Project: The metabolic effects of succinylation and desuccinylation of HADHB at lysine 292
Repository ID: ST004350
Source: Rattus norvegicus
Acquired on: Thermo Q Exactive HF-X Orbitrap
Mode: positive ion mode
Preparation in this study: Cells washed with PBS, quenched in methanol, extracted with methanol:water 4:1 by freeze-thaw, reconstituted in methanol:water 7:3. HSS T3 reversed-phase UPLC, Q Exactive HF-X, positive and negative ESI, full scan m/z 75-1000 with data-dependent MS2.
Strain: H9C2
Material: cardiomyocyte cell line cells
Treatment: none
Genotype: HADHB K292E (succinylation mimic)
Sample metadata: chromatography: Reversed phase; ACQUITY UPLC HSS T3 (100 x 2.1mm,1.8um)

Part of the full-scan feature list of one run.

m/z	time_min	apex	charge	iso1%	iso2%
828.096	3.34	9.7e5	-	-	-
111.117	3.36	8.7e6	1	8	-
391.971	3.36	8.6e6	2	24	-
338.687	3.36	8.3e6	2	30	-
679.050	3.36	6.7e6	3	107	-
627.834	3.36	3.7e6	2	61	-
414.242	3.36	3.3e6	3	69	-
359.196	3.36	3.2e6	-	-	-
680.058	3.36	2.5e6	-	-	-
210.111	3.36	2.5e6	-	-	-
142.123	3.36	2.3e6	-	-	-
521.960	3.36	2.0e6	3	132	-
375.229	3.36	1.8e6	-	-	-
579.326	3.36	1.5e6	-	-	-
446.856	3.36	1.4e6	-	-	-
602.581	3.36	1.2e6	-	-	-
542.260	3.36	1.2e6	-	-	-
494.666	3.36	1.2e6	-	-	-
188.128	3.37	5.1e6	-	-	-
170.117	3.37	4.5e6	-	-	-
557.817	3.37	3.0e6	-	-	-
557.570	3.37	2.4e6	2	64	-
495.238	3.37	2.4e6	-	-	-
527.293	3.37	2.2e6	-	-	-
562.306	3.37	1.7e6	-	-	-
530.775	3.37	1.3e6	2	97	-
544.300	3.37	1.0e6	-	-	-
443.253	3.38	9.2e5	-	-	-
470.159	3.38	8.9e5	-	-	-
505.616	3.39	2.0e6	3	79	-
552.807	3.39	1.4e6	-	-	-
492.259	3.39	1.4e6	-	-	-
169.086	3.39	1.3e6	-	-	-
361.530	3.39	9.9e5	-	-	-
317.362	3.39	9.2e5	-	-	-
502.774	3.39	9.1e5	-	-	-
733.431	3.40	9.5e6	2	79	-
245.186	3.40	3.8e6	-	-	-
341.699	3.40	3.3e6	2	35	-
615.324	3.40	2.3e6	-	-	-
559.318	3.40	2.3e6	2	57	-
613.320	3.40	1.9e6	3	74	-
615.078	3.40	1.6e6	2	99	-
586.659	3.40	1.6e6	-	-	-
123.117	3.40	1.5e6	-	-	-
215.979	3.40	1.1e6	-	-	-
559.056	3.40	1.1e6	-	-	-
820.096	3.40	1.1e6	-	-	-
237.170	3.40	1.0e6	-	-	-
633.546	3.40	9.6e5	-	-	-
312.858	3.42	4.5e6	3	75	-
503.306	3.42	3.4e6	-	-	-
341.950	3.42	2.1e6	-	-	-
259.152	3.42	2.0e6	-	-	-
492.463	3.42	1.9e6	-	-	-
381.103	3.42	1.9e6	-	-	-
370.247	3.42	1.7e6	-	-	-
541.263	3.42	1.5e6	-	-	-
802.451	3.42	1.5e6	-	-	-
581.319	3.42	1.4e6	-	-	-
617.329	3.42	1.3e6	-	-	-
519.136	3.42	1.2e6	-	-	-
717.859	3.42	1.2e6	-	-	-
455.227	3.42	9.4e5	-	-	-
555.323	3.43	8.1e6	2	54	-
579.800	3.43	4.2e6	-	-	-
579.548	3.43	4.0e6	2	53	-
525.286	3.43	3.7e6	1	34	-
258.116	3.43	3.4e6	-	-	-
298.108	3.43	3.0e6	-	-	-
438.136	3.43	2.6e6	-	-	-
579.303	3.43	2.3e6	-	-	-
597.313	3.43	2.0e6	-	-	-
492.664	3.43	2.0e6	-	-	-
375.429	3.43	1.9e6	-	-	-
230.121	3.43	1.5e6	-	-	-
361.196	3.43	1.3e6	-	-	-
827.917	3.43	1.3e6	-	-	-
174.113	3.43	1.2e6	-	-	-
384.537	3.43	1.1e6	-	-	-
671.842	3.44	2.0e6	-	-	-
514.952	3.44	2.0e6	3	57	-
585.294	3.44	1.9e6	2	62	-
691.362	3.44	9.3e5	-	-	-
514.620	3.46	4.3e6	-	-	-
609.848	3.46	3.0e6	2	72	-
354.705	3.46	2.2e6	-	-	-
837.747	3.46	2.1e6	3	146	-
680.859	3.46	2.0e6	2	83	-
692.369	3.46	1.7e6	-	-	-
692.198	3.46	1.7e6	-	-	-
273.132	3.46	1.5e6	-	-	-
260.186	3.46	1.4e6	-	-	-
452.727	3.46	1.3e6	-	-	-
481.211	3.46	1.1e6	-	-	-
142.086	3.46	9.8e5	-	-	-
199.094	3.47	3.1e6	-	-	-
826.373	3.47	2.4e6	-	-	-
671.591	3.47	2.2e6	2	51	-
599.930	3.47	2.1e6	3	116	-
472.279	3.47	1.9e6	-	-	-
472.030	3.47	1.6e6	2	86	-
375.631	3.47	1.5e6	-	-	-
631.088	3.47	1.4e6	-	-	-
464.207	3.47	1.2e6	-	-	-
437.241	3.47	1.1e6	-	-	-
476.599	3.47	1.1e6	-	-	-
826.576	3.47	1.1e6	-	-	-
112.076	3.47	1.0e6	-	-	-
529.288	3.48	9.2e6	2	51	-
500.276	3.48	2.8e6	3	75	-
350.208	3.48	2.1e6	-	-	-
332.218	3.48	2.0e6	-	-	-
199.133	3.48	1.6e6	-	-	-
826.171	3.48	1.4e6	-	-	-
486.266	3.48	1.2e6	3	80	-
414.211	3.48	1.1e6	3	93	-
138.055	3.48	8.9e5	-	-	-
514.288	3.49	4.3e6	1	26	-
395.976	3.49	1.9e6	-	-	-
526.630	3.49	1.9e6	3	105	-
558.453	3.49	1.8e6	-	-	-
643.480	3.49	1.5e6	-	-	-
486.427	3.49	1.3e6	-	-	-
269.136	3.49	1.1e6	-	-	-
643.313	3.49	1.0e6	-	-	-
395.473	3.51	1.0e7	-	-	-
423.232	3.51	5.9e6	3	47	-
683.720	3.51	5.2e6	3	135	-
468.265	3.51	3.4e6	2	52	-
586.309	3.51	2.7e6	-	-	-
387.143	3.51	2.6e6	-	-	-
366.203	3.51	2.4e6	-	-	-
632.748	3.51	2.1e6	-	-	-
632.948	3.51	1.8e6	-	-	-
239.125	3.51	1.4e6	-	-	-
564.359	3.52	8.4e6	1	23	-
290.143	3.52	3.4e6	-	-	-
583.052	3.52	3.3e6	2	92	-
441.090	3.52	2.7e6	-	-	-
708.407	3.52	2.4e6	2	73	-
632.546	3.52	2.3e6	-	-	-
423.739	3.52	1.8e6	-	-	-
566.315	3.52	1.4e6	-	-	-
510.156	3.52	1.4e6	-	-	-
651.364	3.52	1.4e6	-	-	-
799.446	3.52	1.4e6	-	-	-
651.527	3.52	1.3e6	-	-	-
547.331	3.52	1.2e6	-	-	-
372.258	3.52	9.3e5	-	-	-
640.328	3.53	4.7e6	2	64	-
726.434	3.53	3.6e6	2	100	-
585.647	3.53	3.4e6	3	76	-
525.614	3.53	2.7e6	3	95	-
557.810	3.53	2.5e6	2	111	-
255.121	3.53	2.3e6	-	-	-
865.475	3.53	1.7e6	2	72	-
215.127	3.53	1.2e6	-	-	-
313.361	3.53	1.2e6	-	-	-
552.509	3.53	1.2e6	-	-	-
128.053	3.53	1.1e6	-	-	-
583.302	3.54	5.1e6	2	37	-
549.807	3.54	4.7e6	2	72	-
558.058	3.54	2.6e6	-	-	-
658.366	3.54	1.9e6	-	-	-
439.439	3.54	1.9e6	-	-	-
586.147	3.54	1.8e6	-	-	-
505.504	3.54	1.7e6	-	-	-
114.038	3.54	1.5e6	-	-	-
505.255	3.54	1.4e6	-	-	-
580.304	3.54	1.4e6	-	-	-
702.972	3.54	1.4e6	-	-	-
552.245	3.54	1.3e6	-	-	-
703.372	3.54	1.2e6	-	-	-
777.438	3.54	1.1e6	2	127	-
113.096	3.54	8.9e5	-	-	-
705.872	3.55	5.0e6	2	49	-
585.814	3.55	4.7e6	-	-	-
705.621	3.55	2.9e6	2	107	-
585.482	3.55	2.7e6	2	98	-
573.817	3.55	1.8e6	-	-	-
439.839	3.55	1.6e6	-	-	-
696.356	3.55	1.5e6	2	76	-
439.637	3.55	1.4e6	-	-	-
726.716	3.55	1.2e6	3	104	-
402.913	3.55	1.1e6	-	-	-
88.277	3.55	9.1e5	-	-	-
160.043	3.57	5.0e6	-	-	-
604.810	3.57	3.9e6	2	81	-
375.100	3.57	3.9e6	-	-	-
740.433	3.57	2.9e6	2	95	-
335.106	3.57	2.8e6	-	-	-
836.958	3.57	2.7e6	-	-	-
514.614	3.57	2.1e6	-	-	-
552.286	3.57	1.3e6	-	-	-
669.568	3.58	8.3e6	1	28	-
670.369	3.58	5.2e6	-	-	-
316.224	3.58	3.6e6	-	-	-
359.135	3.58	1.7e6	-	-	-
837.200	3.58	1.6e6	-	-	-
702.582	3.58	1.5e6	-	-	-
152.016	3.58	1.4e6	-	-	-
407.894	3.58	1.3e6	-	-	-
576.311	3.58	1.0e6	-	-	-
670.172	3.59	8.3e6	-	-	-
309.181	3.59	2.9e6	-	-	-
403.718	3.59	2.9e6	-	-	-
634.867	3.59	2.7e6	2	74	-
528.634	3.59	2.3e6	3	80	-
403.970	3.59	2.0e6	-	-	-
710.373	3.59	1.7e6	-	-	-
281.196	3.59	1.6e6	-	-	-
658.210	3.59	1.4e6	-	-	-
558.964	3.59	1.2e6	-	-	-
624.905	3.61	2.5e6	-	-	-
658.065	3.61	1.4e6	-	-	-
303.177	3.61	1.3e6	-	-	-
506.216	3.61	1.2e6	-	-	-
709.644	3.61	1.2e6	-	-	-
155.118	3.61	1.1e6	-	-	-
672.571	3.62	3.0e6	-	-	-
608.387	3.62	2.9e6	1	34	-
672.368	3.62	2.1e6	-	-	-
625.106	3.62	2.1e6	-	-	-
709.044	3.62	1.8e6	3	204	-
398.979	3.62	1.7e6	-	-	-
398.727	3.62	1.6e6	2	51	-
877.447	3.62	1.2e6	2	79	-
655.383	3.63	4.7e6	2	84	-
123.081	3.63	4.7e6	-	-	-
272.132	3.63	4.0e6	-	-	-
672.974	3.63	2.7e6	-	-	-
672.770	3.63	2.4e6	-	-	-
532.804	3.63	1.6e6	2	75	-
257.103	3.63	1.5e6	-	-	-
424.825	3.63	1.4e6	-	-	-
586.804	3.63	1.4e6	-	-	-
424.624	3.63	1.4e6	-	-	-
624.704	3.63	1.2e6	-	-	-
495.280	3.63	1.1e6	-	-	-
427.900	3.64	3.6e6	3	70	-
587.981	3.64	1.4e6	3	145	-
533.054	3.64	1.1e6	-	-	-
622.831	3.64	1.1e6	2	114	-
673.172	3.64	1.1e6	-	-	-
588.149	3.66	2.3e6	3	66	-
118.047	3.66	1.5e6	-	-	-
654.896	3.66	1.4e6	-	-	-
747.366	3.66	1.2e6	-	-	-
111.519	3.66	1.1e6	-	-	-
620.934	3.66	1.1e6	-	-	-
436.174	3.67	5.2e6	1	23	-
537.976	3.67	2.7e6	3	109	-
319.133	3.67	1.6e6	-	-	-
683.892	3.68	2.1e6	2	97	-
375.211	3.68	2.0e6	-	-	-
599.828	3.68	1.4e6	-	-	-
137.060	3.68	9.1e5	-	-	-
809.425	3.69	7.4e6	-	-	-
172.133	3.69	6.9e6	1	10	-
809.228	3.69	6.9e6	-	-	-
809.622	3.69	6.0e6	-	-	-
562.329	3.69	3.2e6	2	54	-
155.107	3.69	2.0e6	-	-	-
536.299	3.69	9.6e5	-	-	-
809.029	3.71	3.1e6	1	66	-
523.302	3.71	1.5e6	3	100	-
652.412	3.71	1.2e6	-	-	-
552.509	3.71	1.1e6	-	-	-
530.283	3.72	8.0e6	3	98	-
710.080	3.72	3.0e6	-	-	-
812.028	3.72	2.5e6	-	-	-
795.421	3.72	1.2e6	-	-	-
645.834	3.72	1.0e6	2	90	-
447.688	3.73	1.9e6	2	52	-
512.345	3.73	1.4e6	-	-	-
257.131	3.73	1.4e6	-	-	-
345.120	3.73	1.3e6	-	-	-
194.116	3.74	2.9e6	-	-	-
623.835	3.74	2.9e6	2	59	-
812.426	3.74	2.2e6	-	-	-
590.315	3.74	1.9e6	3	129	-
187.046	3.74	1.7e6	-	-	-
708.578	3.74	1.6e6	-	-	-
594.323	3.74	1.6e6	-	-	-
894.372	3.74	1.6e6	-	-	-
342.249	3.74	1.3e6	-	-	-
708.779	3.74	1.0e6	-	-	-
639.823	3.74	9.3e5	-	-	-
629.349	3.76	4.2e6	2	76	-
600.325	3.76	3.0e6	2	59	-
590.485	3.76	2.8e6	3	68	-
604.307	3.76	2.7e6	-	-	-
812.227	3.76	2.6e6	-	-	-
804.934	3.76	2.1e6	-	-	-
604.561	3.76	1.8e6	-	-	-
478.184	3.76	1.7e6	-	-	-
805.426	3.76	1.5e6	-	-	-
811.827	3.76	1.2e6	-	-	-
804.683	3.76	1.2e6	2	150	-
243.120	3.76	1.0e6	-	-	-
552.397	3.76	1.0e6	-	-	-
271.116	3.76	9.9e5	-	-	-
539.297	3.76	9.6e5	-	-	-
604.810	3.76	9.4e5	-	-	-
502.131	3.77	1.3e6	-	-	-
230.085	3.77	1.2e6	-	-	-
450.234	3.78	1.7e6	3	82	-
515.172	3.79	1.8e6	-	-	-
458.795	3.79	1.1e6	-	-	-
439.229	3.79	1.0e6	3	97	-
477.281	3.79	9.5e5	-	-	-
136.076	3.81	1.7e6	-	-	-
630.345	3.81	1.6e6	-	-	-
369.186	3.82	1.2e6	-	-	-
611.183	3.82	9.5e5	-	-	-
593.157	3.82	8.8e5	-	-	-
690.623	3.83	4.1e6	3	96	-
259.202	3.83	3.2e6	-	-	-
592.988	3.83	1.0e6	-	-	-
582.290	3.83	9.1e5	-	-	-
737.078	3.83	8.8e5	-	-	-
575.288	3.84	8.1e6	1	29	-
597.265	3.84	3.9e6	1	32	-
486.235	3.84	1.6e6	-	-	-
518.964	3.84	8.8e5	-	-	-
290.143	3.86	4.0e6	-	-	-
835.786	3.86	2.3e6	3	130	-
611.817	3.86	1.5e6	2	56	-
663.064	3.86	1.3e6	-	-	-
592.311	3.86	1.2e6	-	-	-
662.884	3.86	9.9e5	-	-	-
299.187	3.86	9.4e5	-	-	-
534.955	3.87	9.7e5	3	74	-
339.094	3.88	3.7e6	1	15	-
111.081	3.89	4.1e6	-	-	-
153.091	3.89	2.2e6	-	-	-
695.961	3.89	1.8e6	-	-	-
439.201	3.89	1.5e6	-	-	-
695.293	3.89	1.5e6	-	-	-
188.128	3.89	1.4e6	-	-	-
690.896	3.91	1.4e6	-	-	-
251.186	3.92	2.7e6	-	-	-
273.167	3.93	3.5e6	1	19	-
128.107	3.93	2.5e6	-	-	-
326.106	3.93	1.6e6	-	-	-
271.152	3.93	9.0e5	-	-	-
646.831	3.94	2.5e6	2	62	-
873.946	3.96	5.6e6	2	80	-
331.109	3.96	1.5e6	-	-	-
287.147	3.96	1.2e6	-	-	-
684.198	3.96	9.1e5	-	-	-
472.174	3.97	2.1e6	-	-	-
434.196	3.97	2.0e6	-	-	-
131.086	3.97	1.4e6	-	-	-
583.302	3.97	1.3e6	-	-	-
396.148	3.97	1.2e6	-	-	-
532.143	3.97	1.0e6	-	-	-
147.031	3.98	9.5e5	-	-	-
520.229	3.98	9.0e5	-	-	-
669.336	3.99	1.7e6	2	64	-
721.383	3.99	1.7e6	-	-	-
721.186	4.01	1.9e6	-	-	-
721.580	4.01	1.7e6	-	-	-
271.115	4.01	1.3e6	-	-	-
690.466	4.01	1.2e6	-	-	-
572.318	4.01	1.0e6	-	-	-
251.126	4.01	9.5e5	-	-	-
315.110	4.02	1.1e7	1	20	-
80.050	4.02	9.0e6	-	-	-
97.992	4.02	2.4e6	-	-	-
732.589	4.03	8.3e6	-	-	-
630.357	4.03	7.2e6	2	67	-
217.106	4.03	3.7e6	-	-	-
239.090	4.03	3.1e6	-	-	-
295.211	4.03	1.4e6	-	-	-
915.976	4.03	1.3e6	-	-	-
165.076	4.03	1.2e6	-	-	-
683.363	4.03	1.2e6	-	-	-
732.991	4.04	7.8e6	-	-	-
732.790	4.04	7.5e6	-	-	-
299.149	4.04	5.5e6	1	16	-
732.386	4.04	5.3e6	1	40	-
733.187	4.04	3.5e6	-	-	-
135.081	4.04	3.3e6	-	-	-
915.487	4.04	2.1e6	-	-	-
169.122	4.04	1.5e6	-	-	-
211.133	4.04	1.4e6	-	-	-
293.186	4.04	1.3e6	-	-	-
268.998	4.04	8.9e5	-	-	-
321.131	4.06	2.9e6	-	-	-
508.300	4.06	2.6e6	2	53	-
317.192	4.06	2.0e6	-	-	-
690.338	4.06	1.6e6	-	-	-
85.029	4.06	1.0e6	-	-	-
129.054	4.06	9.6e5	-	-	-
621.320	4.07	3.1e6	-	-	-
884.392	4.07	2.8e6	-	-	-
893.884	4.08	1.3e6	-	-	-
793.447	4.08	1.3e6	-	-	-
